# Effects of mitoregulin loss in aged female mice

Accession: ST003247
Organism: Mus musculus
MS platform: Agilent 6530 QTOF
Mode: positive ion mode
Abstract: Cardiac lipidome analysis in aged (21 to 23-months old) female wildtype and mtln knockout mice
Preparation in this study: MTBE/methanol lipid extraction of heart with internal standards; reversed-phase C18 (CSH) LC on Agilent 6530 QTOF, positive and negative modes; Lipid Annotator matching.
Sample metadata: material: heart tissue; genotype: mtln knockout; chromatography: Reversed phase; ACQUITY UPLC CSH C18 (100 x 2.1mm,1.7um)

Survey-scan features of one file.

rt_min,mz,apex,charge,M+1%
13.97,877.385,3.2e3,-,-
13.98,917.833,3.7e3,-,-
13.98,240.152,2.2e3,-,-
14.00,883.783,3.5e3,1,55
14.00,356.356,2.7e3,-,-
14.00,1068.834,2.7e3,1,78
14.01,288.290,1.9e4,-,-
14.01,316.322,8.1e3,1,21
14.01,284.178,1.7e3,-,-
14.02,239.149,1.5e4,-,-
14.02,283.175,5.1e3,-,-
14.02,356.352,2.2e3,-,-
14.03,988.895,3.6e3,-,-
14.03,1052.873,2.1e3,1,75
14.03,358.367,2.0e3,-,-
14.07,908.805,1.5e4,1,56
14.07,990.742,1.9e3,1,67
14.08,938.822,1.8e4,1,69
14.09,913.811,7.2e3,-,-
14.10,949.786,3.3e3,-,-
14.10,856.775,1.9e3,-,-
14.12,947.752,1.0e4,-,-
14.13,810.757,8.5e3,1,55
14.13,1060.928,4.8e3,1,80
14.14,945.736,8.5e3,1,67
14.14,1006.881,6.5e3,1,68
14.14,1046.913,6.2e3,1,75
14.14,921.855,4.7e3,-,-
14.14,997.763,3.1e3,-,-
14.14,967.849,1.9e3,-,-
14.14,526.294,1.7e3,-,-
14.15,971.751,2.1e4,1,67
14.15,992.868,2.7e3,1,56
14.15,1023.770,1.7e3,-,-
14.16,841.729,3.7e3,1,55
14.16,1032.896,3.2e3,1,86
14.16,832.778,1.7e3,1,63
14.17,933.852,1.5e4,-,-
14.17,981.808,7.5e3,-,-
14.17,1016.022,2.7e3,1,66
